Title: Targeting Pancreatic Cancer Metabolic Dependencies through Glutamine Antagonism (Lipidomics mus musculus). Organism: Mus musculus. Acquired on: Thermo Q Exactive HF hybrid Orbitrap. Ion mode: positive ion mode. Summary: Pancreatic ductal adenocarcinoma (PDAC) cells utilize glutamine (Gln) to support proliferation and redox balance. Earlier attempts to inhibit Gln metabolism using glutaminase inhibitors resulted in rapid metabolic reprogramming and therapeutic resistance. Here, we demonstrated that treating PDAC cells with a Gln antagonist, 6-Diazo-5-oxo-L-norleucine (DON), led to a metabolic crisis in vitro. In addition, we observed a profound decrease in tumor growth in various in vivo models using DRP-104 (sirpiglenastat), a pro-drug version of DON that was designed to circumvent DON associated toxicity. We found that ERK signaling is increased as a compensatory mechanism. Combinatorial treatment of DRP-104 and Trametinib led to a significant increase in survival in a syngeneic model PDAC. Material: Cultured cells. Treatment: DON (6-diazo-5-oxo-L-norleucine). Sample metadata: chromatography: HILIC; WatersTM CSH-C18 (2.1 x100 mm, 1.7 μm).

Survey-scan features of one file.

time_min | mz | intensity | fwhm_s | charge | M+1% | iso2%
12.60 | 537.915 | 3.3e4 | 8 | - | - | -
12.60 | 847.521 | 3.1e4 | 10 | 1 | 44 | -
12.60 | 593.942 | 3.0e4 | 8 | - | - | -
12.60 | 553.894 | 1.8e4 | 9 | - | - | -
12.60 | 595.942 | 1.4e4 | 12 | - | - | -
12.60 | 870.508 | 1.3e4 | 12 | 1 | 80 | -
12.60 | 551.895 | 1.2e4 | 8 | - | - | -
12.62 | 518.493 | 1.3e5 | 9 | 1 | 37 | -
12.62 | 594.556 | 1.0e5 | 9 | 1 | 44 | -
12.62 | 812.550 | 9.1e4 | 9 | 1 | 45 | -
12.62 | 535.883 | 4.5e4 | 9 | - | - | -
12.62 | 785.531 | 3.2e4 | 12 | 1 | 53 | -
12.62 | 825.540 | 2.8e4 | 9 | 1 | 44 | -
12.62 | 574.459 | 2.4e4 | 10 | - | - | -
12.62 | 743.546 | 2.2e4 | 9 | 1 | 53 | -
12.62 | 803.559 | 1.8e4 | 10 | 1 | 55 | -
12.62 | 742.535 | 1.7e4 | 13 | - | - | -
12.62 | 897.528 | 1.5e4 | 12 | - | - | -
12.62 | 754.062 | 1.3e4 | 8 | 2 | 87 | -
12.62 | 932.500 | 1.2e4 | 8 | - | - | -
12.64 | 834.600 | 1.5e5 | 17 | 1 | 54 | 15
12.64 | 536.503 | 1.4e5 | 9 | 1 | 42 | 9
12.64 | 856.582 | 2.1e4 | 16 | 1 | 56 | -
12.64 | 802.557 | 1.3e4 | 12 | - | - | -
12.66 | 697.478 | 1.9e4 | 17 | - | - | -
12.66 | 577.519 | 1.4e4 | 23 | 1 | 52 | -
12.68 | 780.589 | 8.1e4 | 12 | 1 | 48 | 15
12.68 | 692.523 | 3.9e4 | 18 | 1 | 51 | -
12.68 | 762.542 | 1.5e4 | 9 | - | - | -
12.68 | 901.504 | 1.2e4 | 16 | - | - | -
12.71 | 682.562 | 3.8e4 | 9 | 1 | 38 | -
12.71 | 700.234 | 1.2e4 | 27 | 1 | 58 | -
12.73 | 770.530 | 2.3e4 | 10 | 1 | 47 | -
12.73 | 738.528 | 2.0e4 | 9 | 1 | 55 | -
12.75 | 748.549 | 8.0e4 | 12 | 1 | 42 | -
12.75 | 965.296 | 2.1e4 | 9 | 1 | 88 | 69
12.77 | 924.269 | 3.9e4 | 9 | 1 | 88 | 60
12.77 | 740.559 | 3.1e4 | 12 | 1 | 49 | -
12.79 | 690.507 | 1.0e5 | 10 | 1 | 42 | -
12.79 | 792.611 | 7.2e4 | 10 | 1 | 45 | 14
12.79 | 838.509 | 3.0e4 | 21 | - | - | -
12.79 | 900.500 | 2.3e4 | 22 | - | - | -
12.79 | 734.471 | 1.3e4 | 10 | - | - | -
12.81 | 704.559 | 1.4e5 | 10 | 1 | 51 | 12
12.81 | 865.529 | 8.7e4 | 19 | 1 | 44 | -
12.81 | 746.510 | 4.8e4 | 9 | 1 | 50 | -
12.81 | 782.556 | 4.3e4 | 21 | 1 | 19 | -
12.81 | 712.489 | 2.4e4 | 10 | 1 | 43 | -
12.81 | 862.554 | 2.3e4 | 21 | 1 | 48 | -
12.81 | 710.512 | 1.7e4 | 8 | 1 | 42 | -
12.81 | 923.487 | 1.6e4 | 14 | - | - | -
12.81 | 878.518 | 1.5e4 | 22 | - | - | -
12.84 | 768.491 | 2.6e4 | 9 | 1 | 65 | -
12.84 | 736.585 | 1.8e4 | 12 | - | - | -
12.86 | 806.604 | 1.9e4 | 9 | 1 | 41 | -
12.90 | 816.590 | 6.2e4 | 16 | 1 | 52 | 18
12.90 | 764.556 | 2.4e4 | 9 | 1 | 63 | -
12.92 | 718.539 | 4.6e4 | 14 | 1 | 50 | -
12.94 | 738.541 | 3.6e4 | 9 | 1 | 50 | -
12.94 | 774.564 | 3.2e4 | 8 | 1 | 40 | -
12.94 | 796.546 | 1.2e4 | 8 | - | - | -
12.97 | 762.504 | 7.5e4 | 8 | 1 | 46 | 11
12.97 | 770.570 | 3.8e4 | 9 | 1 | 55 | 19
12.97 | 894.606 | 2.0e4 | 7 | - | - | -
12.97 | 864.526 | 1.5e4 | 19 | - | - | -
12.97 | 603.535 | 1.4e4 | 13 | 1 | 54 | -
12.97 | 702.543 | 1.4e4 | 6 | - | - | -
12.97 | 899.562 | 1.3e4 | 9 | - | - | -
12.99 | 891.545 | 5.0e4 | 12 | 1 | 43 | 18
12.99 | 818.627 | 2.5e4 | 8 | 1 | 54 | -
12.99 | 794.506 | 1.8e4 | 8 | 1 | 41 | -
12.99 | 723.493 | 1.7e4 | 17 | 1 | 50 | -
12.99 | 674.512 | 1.6e4 | 8 | 1 | 46 | -
12.99 | 888.570 | 1.2e4 | 12 | - | - | -
13.01 | 750.543 | 1.1e5 | 10 | 1 | 52 | 16
13.01 | 712.525 | 6.6e4 | 8 | 1 | 41 | -
13.01 | 772.525 | 3.2e4 | 10 | 1 | 52 | -
13.01 | 357.147 | 1.2e4 | 78 | - | - | -
13.03 | 730.575 | 8.1e4 | 14 | 1 | 45 | -
13.03 | 558.485 | 3.3e4 | 9 | 1 | 51 | -
13.03 | 739.572 | 3.1e4 | 8 | - | - | -
13.03 | 766.574 | 2.3e4 | 10 | 1 | 56 | -
13.03 | 536.503 | 2.0e4 | 9 | - | - | -
13.03 | 518.493 | 1.5e4 | 11 | - | - | -
13.05 | 717.590 | 1.1e5 | 9 | 1 | 41 | 12
13.05 | 842.625 | 5.8e4 | 6 | 1 | 49 | -
13.05 | 932.622 | 4.5e4 | 8 | 1 | 56 | 14
13.05 | 937.577 | 2.6e4 | 6 | 1 | 54 | -
13.05 | 655.566 | 1.9e4 | 6 | - | - | -
13.05 | 959.559 | 1.8e4 | 6 | - | - | -
13.05 | 594.557 | 1.7e4 | 8 | - | - | -
13.05 | 864.608 | 1.4e4 | 5 | - | - | -
13.07 | 738.504 | 1.6e5 | 8 | 1 | 45 | -
13.07 | 760.486 | 7.9e4 | 8 | 1 | 39 | -
13.07 | 810.600 | 4.9e4 | 8 | 1 | 49 | -
13.07 | 790.572 | 2.3e4 | 8 | 1 | 67 | -
13.07 | 845.463 | 2.2e4 | 9 | 1 | 67 | -
13.07 | 575.503 | 2.0e4 | 8 | - | - | -
13.07 | 728.558 | 1.3e4 | 6 | - | - | -
13.09 | 1018.521 | 6.6e4 | 8 | 1 | 73 | -
13.09 | 927.527 | 4.5e4 | 5 | 1 | 42 | -
13.09 | 1031.511 | 3.2e4 | 5 | - | - | -
13.09 | 991.502 | 2.5e4 | 5 | 1 | 56 | -
13.09 | 1053.493 | 2.0e4 | 6 | 1 | 62 | -
13.09 | 899.550 | 1.9e4 | 6 | - | - | -
13.09 | 1076.480 | 1.7e4 | 8 | - | - | -
13.09 | 1009.530 | 1.7e4 | 6 | - | - | -
13.09 | 1015.545 | 1.5e4 | 5 | - | - | -
13.09 | 1012.503 | 1.4e4 | 6 | - | - | -
13.12 | 1103.498 | 1.7e4 | 5 | - | - | -
13.12 | 559.433 | 1.6e4 | 6 | - | - | -
13.12 | 554.478 | 1.5e4 | 5 | - | - | -
13.12 | 830.546 | 1.4e4 | 5 | - | - | -
13.12 | 839.513 | 1.3e4 | 10 | - | - | -
13.12 | 827.513 | 1.2e4 | 6 | - | - | -
13.14 | 742.536 | 4.5e4 | 8 | 1 | 50 | -
13.14 | 754.536 | 3.6e4 | 8 | 1 | 46 | -
13.16 | 796.585 | 6.6e4 | 11 | 1 | 55 | 14
13.16 | 868.642 | 3.4e4 | 8 | 1 | 62 | -
13.16 | 765.559 | 2.0e4 | 9 | - | - | -
13.16 | 698.512 | 1.6e4 | 6 | - | - | -
13.16 | 399.250 | 1.2e4 | 14 | - | - | -
13.18 | 810.502 | 1.1e5 | 8 | 1 | 51 | 11
13.18 | 792.611 | 5.1e4 | 5 | 1 | 52 | -
13.18 | 830.566 | 4.1e4 | 6 | 1 | 44 | -
13.18 | 895.480 | 3.8e4 | 8 | 1 | 55 | -
13.18 | 908.469 | 1.4e4 | 8 | - | - | -
13.20 | 512.503 | 7.1e4 | 6 | 1 | 37 | -
13.20 | 718.539 | 1.3e4 | 9 | - | - | -
13.22 | 534.485 | 5.7e4 | 6 | 1 | 36 | -
13.22 | 712.528 | 5.6e4 | 6 | 1 | 36 | -
13.22 | 834.600 | 4.9e4 | 10 | 1 | 67 | -
13.22 | 570.556 | 2.3e4 | 6 | - | - | -
13.22 | 734.509 | 1.2e4 | 6 | - | - | -
13.22 | 371.162 | 1.2e4 | 37 | - | - | -
13.24 | 840.589 | 1.3e5 | 8 | 1 | 56 | -
13.24 | 780.551 | 1.0e5 | 16 | - | - | -
13.24 | 792.554 | 5.6e4 | 9 | 1 | 45 | -
13.24 | 862.556 | 2.9e4 | 8 | - | - | -
13.24 | 823.518 | 2.7e4 | 6 | - | - | -
13.24 | 925.565 | 2.3e4 | 6 | 1 | 56 | -
13.24 | 617.550 | 1.6e4 | 5 | - | - | -
13.24 | 814.536 | 1.3e4 | 9 | - | - | -
13.26 | 425.214 | 3.7e4 | 487 | - | - | -
13.26 | 795.605 | 2.5e4 | 13 | - | - | -
13.26 | 918.530 | 1.6e4 | 5 | - | - | -
13.26 | 945.550 | 1.5e4 | 7 | - | - | -
13.26 | 389.292 | 1.5e4 | 20 | - | - | -
13.26 | 876.658 | 1.3e4 | 5 | - | - | -
13.29 | 811.666 | 1.5e5 | 5 | 1 | 53 | -
13.29 | 704.558 | 1.1e5 | 7 | 1 | 40 | -
13.29 | 597.936 | 1.0e5 | 5 | - | - | -
13.29 | 791.568 | 8.4e4 | 5 | 1 | 37 | 30
13.29 | 555.889 | 8.2e4 | 8 | - | - | -
13.29 | 774.588 | 8.2e4 | 7 | - | - | -
13.29 | 833.553 | 7.7e4 | 7 | 1 | 45 | 41
13.29 | 533.884 | 6.0e4 | 14 | - | - | -
13.29 | 857.598 | 5.0e4 | 7 | 1 | 67 | -
13.29 | 895.543 | 4.3e4 | 7 | - | - | -
13.29 | 537.915 | 3.0e4 | 11 | - | - | -
13.29 | 774.611 | 2.8e4 | 8 | - | - | -
13.29 | 405.299 | 1.5e4 | 43 | - | - | -
13.29 | 642.441 | 1.4e4 | 16 | - | - | -
13.29 | 873.561 | 1.4e4 | 5 | - | - | -
13.31 | 792.491 | 1.3e5 | 5 | 1 | 42 | 13
13.31 | 750.612 | 5.6e4 | 5 | - | - | -
13.31 | 877.469 | 4.3e4 | 5 | 1 | 50 | -
13.31 | 799.517 | 4.2e4 | 7 | - | - | -
13.31 | 790.573 | 4.0e4 | 7 | - | - | -
13.31 | 842.637 | 3.7e4 | 8 | 1 | 33 | -
13.31 | 762.600 | 3.5e4 | 9 | 1 | 35 | -
13.31 | 818.626 | 3.3e4 | 5 | 1 | 52 | -
13.31 | 730.515 | 3.1e4 | 5 | - | - | -
13.31 | 726.541 | 2.5e4 | 5 | - | - | -
13.31 | 873.534 | 2.2e4 | 9 | - | - | -
13.31 | 796.544 | 2.2e4 | 5 | - | - | -
13.31 | 463.130 | 2.0e4 | 52 | - | - | -
13.33 | 853.528 | 6.8e4 | 8 | 1 | 63 | -
13.33 | 891.544 | 4.8e4 | 8 | 1 | 75 | -
13.33 | 780.589 | 2.3e4 | 8 | - | - | -
13.33 | 850.555 | 2.0e4 | 5 | - | - | -
13.33 | 864.525 | 1.6e4 | 7 | - | - | -
13.33 | 658.510 | 1.4e4 | 30 | - | - | -
13.33 | 405.347 | 1.4e4 | 32 | - | - | -
13.35 | 738.504 | 4.0e4 | 8 | - | - | -
13.35 | 804.622 | 3.2e4 | 8 | - | - | -
13.35 | 826.509 | 1.8e4 | 11 | - | - | -
13.35 | 548.916 | 1.8e4 | 44 | - | - | -
13.35 | 455.312 | 1.7e4 | 35 | - | - | -
13.38 | 814.572 | 1.1e5 | 9 | 1 | 51 | -
13.38 | 994.521 | 9.2e4 | 5 | 1 | 56 | -
13.38 | 903.526 | 5.0e4 | 5 | - | - | -
13.38 | 967.502 | 3.4e4 | 5 | - | - | -
13.38 | 1029.493 | 2.0e4 | 5 | - | - | -
13.38 | 570.457 | 1.7e4 | 30 | - | - | -
13.40 | 730.574 | 1.1e5 | 6 | 1 | 52 | -
13.40 | 698.511 | 7.1e4 | 6 | 1 | 42 | -
13.40 | 744.581 | 3.1e4 | 6 | - | - | -
13.40 | 925.517 | 2.0e4 | 5 | - | - | -
13.40 | 372.184 | 1.5e4 | 41 | - | - | -
